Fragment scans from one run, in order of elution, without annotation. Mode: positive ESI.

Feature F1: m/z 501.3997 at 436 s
big peaks: 101.0146 133.1035 139.0115 150.0569 174.0911 193.0720 226.9565 231.0780 234.1378 301.1277 305.1265 307.7256 313.2811 322.2352 337.1009 359.2053 375.1495 376.7819 384.2164 395.0869 407.0280 415.1876 417.6528 420.0479 427.3277 435.6997 449.6689 461.1234 462.1155 462.1583 467.2940 475.2066 483.1777 494.1281 494.8982 495.0222

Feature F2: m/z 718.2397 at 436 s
big peaks: 149.1296 185.1121 295.1338 297.1303 348.1580 350.1526 589.1664 644.1846 676.2156 716.2057
mid-size peaks: 78.0471 107.9655 143.0619 175.1062 236.0951 237.1042 240.0893 333.1103 352.1522 369.1575 384.1397 386.1364 393.2021 431.8695 517.2065 521.1204 581.2439 591.1563 602.7388 640.1829 642.1912 672.2158 674.2170 677.2112 678.2106 692.7786

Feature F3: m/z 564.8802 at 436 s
big peaks: 119.0500 121.0650 175.0667 221.1456 227.1407 299.1520 303.1377 311.1320 315.1718 360.9388 363.2148 371.2623 386.1734 394.8615 408.7444 422.0981 424.2393 437.1965 475.2699 482.1108 486.7366 487.2065 493.4603 505.2370 523.2353 530.2056 561.3906 562.3687 562.8613 562.8923

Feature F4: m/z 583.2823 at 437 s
big peaks: 197.2286 230.0929 252.1576 283.1783 327.1341 367.1591 369.1601 449.2429 481.2079 484.1846 495.2334 511.2541 514.2195 518.2124 529.1431 539.2260 540.2325 546.1624 546.7998 549.0593 554.2537 555.2542 556.3070 562.0818 567.4233 568.2273 569.2357 573.8114 580.2237
mid-size peaks: 282.0541 433.1818 446.8879 463.7944 495.0135 580.3915 581.3303

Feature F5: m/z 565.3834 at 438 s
big peaks: 128.1044 149.0882 156.0647 158.9623 166.0456 177.1189 183.0265 188.0853 208.1308 212.2049 226.9494 227.0838 233.1218 243.1057 250.1097 277.2316 279.2401 285.2856 294.9638 297.0697 299.1969 303.1032 304.1748 323.0898 348.9963 370.9941 372.2526 432.8588 447.2624 481.2636 495.3235 511.7763 553.4450 563.4303

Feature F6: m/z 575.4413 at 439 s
big peaks: 545.3170 572.4651

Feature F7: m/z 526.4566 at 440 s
big peaks: 133.0845 509.4038 510.4057
mid-size peaks: 67.8881 89.0569 105.0694 113.1363 127.1444 177.1112 178.1112 221.1413 236.2045 259.1002 267.1647 271.2761 284.1754 290.9173 297.1662 309.1837 315.2841 315.8192 327.2004 328.2009 329.2474 333.0939 347.8933 421.3445 425.1876 448.4550 496.1884 511.4089 518.5212 523.3004 523.8145 524.2542 524.8035

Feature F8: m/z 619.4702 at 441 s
big peaks: 52.9967 128.0685 139.0211 149.1054 161.0697 167.1067 223.0978 264.0994 266.1540 297.1078 305.0993 311.1062 314.0871 344.2353 351.2495 422.6756 439.2096 445.8667 458.1587 500.1998 504.3033 528.3247 533.2493 540.7069 547.2547 575.2529 583.2187 583.7499 592.7938 595.2434 599.4023 616.2520 616.7314 617.1655 617.4705 617.5373

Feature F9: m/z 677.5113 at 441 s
big peaks: 93.0699 101.0688 116.0508 140.0627 186.1091 257.0603 257.1408 294.9232 295.0735 302.1100 313.0523 363.2231 372.1148 375.0808 376.1339 379.2320 396.1406 400.7012 480.2867 489.6574 496.3155 538.2106 574.0887 588.3344 601.4702 615.2248 645.3982 646.7843 655.7337 656.3454 661.3263 671.8293 674.2744 674.8144 675.1429 675.2798

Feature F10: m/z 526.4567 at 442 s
big peaks: 509.4052 510.4067 523.3082 523.8066 524.3085
mid-size peaks: 131.0816 133.0856 157.0536 177.1085 178.1218 183.0967 183.2078 188.0938 198.2112 214.1201 232.1507 241.0529 257.1401 264.0606 265.1659 273.2630 327.2009 328.2190 335.1712 377.8767 404.0668 417.2429 421.3359 464.0951 522.5900 522.9813 523.2344 523.7197 524.1562 524.4334 524.8123

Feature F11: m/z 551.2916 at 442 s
big peaks: 449.1876 461.2327 462.2321 463.2155 464.2144 493.2521 503.3271 522.2159 523.2659 524.2762 533.2496 549.2380 549.3454
mid-size peaks: 115.0709 192.1056 198.1215 202.0771 223.1365 292.2530 355.2074 383.2152 413.2725 423.2077 425.2593 435.6838 465.2079 475.2274 490.2210 490.2385 492.2609 505.3391 506.2582 507.2261 523.8475 548.3916 549.4127

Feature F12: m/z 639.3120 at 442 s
big peaks: 217.0804 250.1100 377.0840 446.7665 467.2280 474.2317 475.2046 485.2325 492.2549 501.2297 502.2000 521.2469 529.2177 530.3945 531.2354 534.6981 539.2017 547.2322 548.2411 549.2419 565.2509 566.2590 567.2643 568.2637 575.2213 603.2450 604.2627 618.3388 621.2739 632.4291 637.2314 637.4296
mid-size peaks: 200.1127 229.0830 577.2202 602.2026

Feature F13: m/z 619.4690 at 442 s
big peaks: 118.0664 139.0470 140.0650 142.0506 142.9344 149.1005 151.1465 158.9600 218.9288 241.0189 270.1922 287.1041 288.9112 305.1792 310.0943 311.1003 323.1653 385.0446 397.8101 418.2297 446.1315 447.7767 464.2623 466.1812 520.2040 521.1805 534.1920 548.2256 550.7963 554.1552 596.1761 600.3188 611.7888 616.4448 617.1533 617.4087

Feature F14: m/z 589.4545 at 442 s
big peaks: 144.9378 151.1147 177.1297 213.0962 214.0648 216.9221 225.1239 230.0570 233.1221 240.0867 243.1122 244.1275 259.1098 276.1163 294.2115 307.2271 310.1223 316.1719 325.0931 343.1542 344.2316 351.8730 392.2523 404.1028 469.1640 476.2736 498.2254 505.1976 505.2692 518.7706 523.8100 527.6936 548.2116 570.2278 575.2625 587.1378

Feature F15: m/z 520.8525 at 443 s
big peaks: 138.9743 149.0520 149.0690 168.0884 183.1076 199.0949 210.1233 212.2458 220.9419 221.1340 227.1502 233.1253 243.2085 265.1711 288.1574 315.2078 347.6523 369.1493 419.2293 423.1137 437.2225 443.3279 444.2839 451.2624 453.9214 456.2545 463.2515 489.4771 517.2397 517.3729 518.2682 518.3531 518.7300 518.8413 519.2741

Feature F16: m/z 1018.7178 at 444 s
big peaks: 101.0608 120.0797 131.0680 158.9676 175.1145 219.1705 221.1372 226.9519 259.1452 266.9599 278.2171 284.1443 288.9198 342.8337 359.1533 360.2781 405.1679 484.2162 499.0522 521.0489 565.2061 568.8791 605.5482 621.3666 625.2175 651.2922 660.4465 715.6913 798.1518 838.3887 934.9114 952.5015 976.3654 976.9749 1001.4100 1005.0308

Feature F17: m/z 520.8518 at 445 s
big peaks: 155.0621 162.0210 170.0111 179.0554 223.1336 287.1481 294.1445 294.2298 311.2249 312.2360 327.2072 353.2185 372.7372 389.4509 406.2571 409.1317 413.1834 416.1014 445.1317 448.0844 455.3133 468.7504 469.4314 477.2429 486.2197 502.1872 509.7261 514.2972 518.0073 518.8251 518.8564

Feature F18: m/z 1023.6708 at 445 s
big peaks: 245.1554 266.1248 270.0647 285.1136 315.1795 340.1525 370.1825 374.3066 391.9450 430.9196 507.1501 507.2532 508.2668 520.1407 553.2889 573.3644 575.2675 586.2365 587.2393 609.3497 651.2363 663.2626 693.3459 728.8708 827.8988 885.6226 902.7509 913.9559 918.9810 948.3536 972.2278 974.0594 1010.5068 1012.7749 1019.6594 1021.6207

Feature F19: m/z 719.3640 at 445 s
big peaks: 117.0715 140.0863 168.1349 181.0852 217.0365 227.0692 236.0639 277.1426 279.0477 295.1318 317.2464 332.0995 337.2076 348.1385 352.0188 384.1471 409.1035 441.9168 453.2898 480.0775 535.2369 550.3109 552.2174 603.0773 636.4799 663.2626 670.2520 676.2192 678.2209 709.3691 711.8999 715.3452 716.1408 716.2120 717.5438 717.5880

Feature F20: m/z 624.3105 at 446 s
big peaks: 606.2705 607.2725 622.2628
mid-size peaks: 465.2221 466.2348 474.2777 484.2160 487.2105 488.2095 491.3634 492.2343 492.2726 500.2135 501.2264 502.2299 503.2350 504.2453 518.2498 519.2581 520.2764 523.2748 530.2531 535.2582 537.2617 546.2529 547.2516 548.2681 550.2839 579.2905 604.2570 608.2742 608.3204 620.4344 621.1857 621.4459 622.1454

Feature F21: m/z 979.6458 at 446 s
big peaks: 121.0609 132.0793 133.0854 251.0864 254.0759 309.1523 334.0681 367.1176 378.8872 402.2566 435.9082 468.1687 491.1957 510.2383 533.2494 551.2869 577.7193 583.2092 592.2270 626.2180 679.5535 728.7792 786.2979 803.9592 815.4388 831.3094 838.1407 869.9315 891.4244 919.4152 939.0844 960.3551 962.3174 975.6552 976.3270 976.6324

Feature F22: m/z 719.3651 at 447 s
big peaks: 148.1082 149.0641 151.1122 177.1642 179.0740 196.0846 200.1296 256.1708 325.1398 347.1068 349.1716 353.1473 375.0230 384.1313 385.1736 399.2444 410.0822 419.1280 431.2832 436.1701 445.1526 447.2841 488.8739 496.0643 524.6440 526.2590 547.8995 567.2092 629.7392 648.4633 650.4897 681.2095 700.2175 708.8972 709.0032 709.3848

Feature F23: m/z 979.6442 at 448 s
big peaks: 59.0640 145.0766 151.0655 201.9749 205.0185 220.1021 234.1926 278.2166 298.9112 370.1435 379.2043 423.2193 437.1924 439.2965 479.1814 512.2355 542.2792 550.8047 597.2690 625.2411 664.0406 680.2217 682.3517 697.3595 763.8288 770.8914 805.2281 806.6689 813.1088 820.4407 885.3256 958.3044 975.6389 976.3605 977.3989 977.4730

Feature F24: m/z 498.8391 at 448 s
big peaks: 133.0829 224.1967 252.1966 344.2062
mid-size peaks: 91.0555 162.0409 201.0906 219.0964 226.9556 230.1412 251.1178 287.1475 320.0453 341.1510 345.2058 349.1672 362.9115 366.2610 367.2709 392.8392 406.6829 416.1250 427.6652 447.6917 448.6566 459.6715 489.6919 490.1897 496.1458 497.2929

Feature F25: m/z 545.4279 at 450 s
big peaks: 120.0795 124.0728 143.0342 157.1033 210.0620 216.9160 226.1528 238.0953 245.8161 298.0448 314.1699 315.1763 316.1763 320.0504 332.1861 337.2181 339.2020 392.2086 428.2384 429.2258 441.6861 463.1818 465.7511 475.3224 479.6623 483.8258 485.3566 487.2492 500.2883 527.7296 532.7066 542.3068 542.3691 543.1376 543.3241 543.8209

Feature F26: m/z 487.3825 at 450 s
big peaks: 123.0617 165.0597 195.1240 230.1045 236.0850 238.1322 243.0953 244.1029 251.1085 272.1124 289.0361 317.2105 346.1393 356.1830 407.1609 412.0670 420.1462 422.1434 429.6681 439.2035 442.1644 443.6542 450.1420 470.7081 480.1729 485.2714

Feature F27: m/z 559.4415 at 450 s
big peaks: 100.9486 127.0389 133.0623 147.0853 154.0993 156.0897 171.1234 183.2097 215.1783 219.8720 220.9298 226.9549 230.0990 257.1973 280.0090 288.9142 323.0684 330.1343 356.9008 367.2736 368.1743 435.2805 444.0190 447.1910 461.9832 465.8327 471.2220 473.0773 488.2179 520.2398 522.6304 539.3942 539.4575 556.7054 556.8707 557.4109

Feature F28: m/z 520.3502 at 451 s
big peaks: 292.1864 406.2555
mid-size peaks: 196.0967 274.1748 293.1885 324.0974 326.1000 407.2585 408.2610
small peaks: 138.0519

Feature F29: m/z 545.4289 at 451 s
big peaks: 314.1709 428.2330 542.3069 543.3157
mid-size peaks: 127.0771 140.9142 161.0268 177.0900 202.0968 210.1227 239.0977 262.8587 266.1214 315.1712 324.1033 333.1773 338.1547 338.7698 341.0632 356.1043 357.1530 375.1193 419.0457 429.2413 436.8477 462.9123 463.2287 498.4874 507.2574 521.0122 525.4373 534.8498 542.2257 542.4158 542.7496 543.2263

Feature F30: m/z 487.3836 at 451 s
big peaks: 141.0466 213.1106 213.1571 218.0580 236.0913 245.1147 271.1122 275.1414 276.1030 288.9246 317.1398 392.1852 422.1560 429.1626 433.7209 436.1440 441.6613 447.1661 450.1466 451.0887 451.1775 452.2131 462.2403 476.6564 485.2456 485.2790 485.7981

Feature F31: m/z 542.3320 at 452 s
big peaks: 314.1698 428.2422
mid-size peaks: 133.0968 139.1478 141.9415 150.8896 152.1071 171.1105 186.0168 208.9502 242.9167 315.1713 344.2131 396.2158 402.7755 411.1911 429.7014 431.2417 439.7603 454.2010 459.0110 462.4200 463.6534 464.7383 475.0320 479.2795 480.7054 481.4519 489.9877 498.4962 503.1195 517.2167 521.2030 523.4227 539.3363 539.6706

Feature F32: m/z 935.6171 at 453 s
big peaks: 151.0925 226.9532 271.1545 277.0096 365.1459 373.1786 381.2264 388.2101 431.0884 439.1177 443.1093 444.0860 513.1686 520.3288 560.1866 565.7021 577.3688 610.3072 619.3085 637.3378 643.3463 666.2430 735.2455 787.0505 802.0068 812.3432 845.1203 853.5016 889.8256 897.5305 900.4367 917.4356 925.1863 931.4383 931.6124 932.5521

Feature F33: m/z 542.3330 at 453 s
big peaks: 314.1685 428.2364
mid-size peaks: 138.0465 165.0290 179.1111 184.1699 185.0055 227.1438 241.1268 244.1153 248.0962 252.1978 271.1775 278.9076 305.7876 314.2363 315.1743 322.0460 334.1586 343.0948 349.2343 401.2109 423.2207 424.2232 441.2246 458.6993 476.0776 495.2705 497.2213 498.4958 499.3494 504.3953 516.5601 539.2609 539.3051 540.2875

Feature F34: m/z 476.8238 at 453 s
big peaks: 105.0672 231.0963 252.1187 252.1693 258.1173 295.0800 303.2211 308.1547 316.0417 331.3123 361.6653 372.2680 404.1343 406.1895 409.1954 416.1576 417.6531 423.2097 424.6702 438.3003 454.7012 460.1405 466.7008 471.0621 474.1595 474.2945 474.7497 474.7931

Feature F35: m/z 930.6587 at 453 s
big peaks: 175.0668 189.1349 212.1498 219.1719 237.1228 252.1314 277.2250 302.3033 314.1975 326.1054 345.1994 380.9894 428.2473 468.2456 477.2204 501.1255 508.2121 520.3165 542.3111 556.7297 603.8147 605.0918 606.1644 608.7349 651.2556 664.7849 687.5556 722.2488 746.0079 784.0550 790.1469 848.3345 855.0606 923.9276 927.4821 927.8580

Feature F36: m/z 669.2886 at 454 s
big peaks: 167.0834 181.0796 195.0573 221.1133 227.2369 263.1555 437.1345 494.2568 505.1629 515.2002 516.2057 517.1729 522.2099 524.2386 533.2123 535.2188 551.2209 552.2192 568.2390 569.2311 573.4423 578.2137 590.2229 591.2581 596.2214 625.2496 626.0331 651.2446 652.2485 664.2617 664.4504 665.4352 666.1641 666.2469 667.2582 667.3933

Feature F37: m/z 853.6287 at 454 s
big peaks: 188.1182 216.1078 278.2433 291.1276 327.2567 329.3049 333.1481 341.1549 347.2511 384.9857 385.1302 399.2083 421.2566 424.9152 439.3219 515.8232 518.2263 522.1073 542.3089 565.3757 609.2704 613.2512 680.3987 685.2406 739.4125 755.5569 758.7059 768.0376 768.9700 772.1744 775.3633 779.2809 783.3978 807.6816 839.2696 851.5319

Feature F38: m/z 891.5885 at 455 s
big peaks: 226.9582 520.3178 756.2144 887.5930 888.2345 888.5893 889.5801
mid-size peaks: 133.0785 140.0768 167.1505 178.1086 194.0914 222.1268 281.0927 309.1523 333.1085 339.2133 347.0624 378.2405 424.9005 434.2726 453.3363 454.1800 507.7239 520.3676 527.3417 608.1515 675.8282 743.2770 754.8413 797.3365 823.5350 834.2502 863.4454 878.4525 889.7140

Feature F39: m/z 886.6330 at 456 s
big peaks: 91.0590 118.0707 131.0680 143.0868 149.0564 161.1329 202.1535 233.1907 237.1384 238.1516 276.1660 281.1312 293.0429 295.2138 323.2334 341.1552 343.1727 374.3181 375.2505 393.1934 428.2362 431.1882 487.1504 499.3545 542.3154 559.2410 562.3469 570.1567 576.6716 584.2383 611.2426 622.2748 713.2546 744.3409 836.9715 882.5191

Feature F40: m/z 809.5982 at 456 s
big peaks: 147.1144 170.0812 177.0688 216.1373 278.2935 309.1523 309.1873 318.1119 340.1928 357.1343 361.2231 362.0520 422.1194 425.3149 445.1694 507.2397 579.2938 604.2655 662.2429 672.2784 697.2399 705.3936 712.1972 722.3193 732.2382 744.9492 778.3597 779.2151 790.3830 797.8649 798.4047 803.3330 805.6230 806.2825 807.2445 807.3610

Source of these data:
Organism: Cyanobacteria
Instrument: maXis
Preparation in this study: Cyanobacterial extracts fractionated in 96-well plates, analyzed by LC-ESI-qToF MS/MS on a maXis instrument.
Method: LC-ESI-qToF MS/MS, maXis
Title: Cyanobacteria
MassIVE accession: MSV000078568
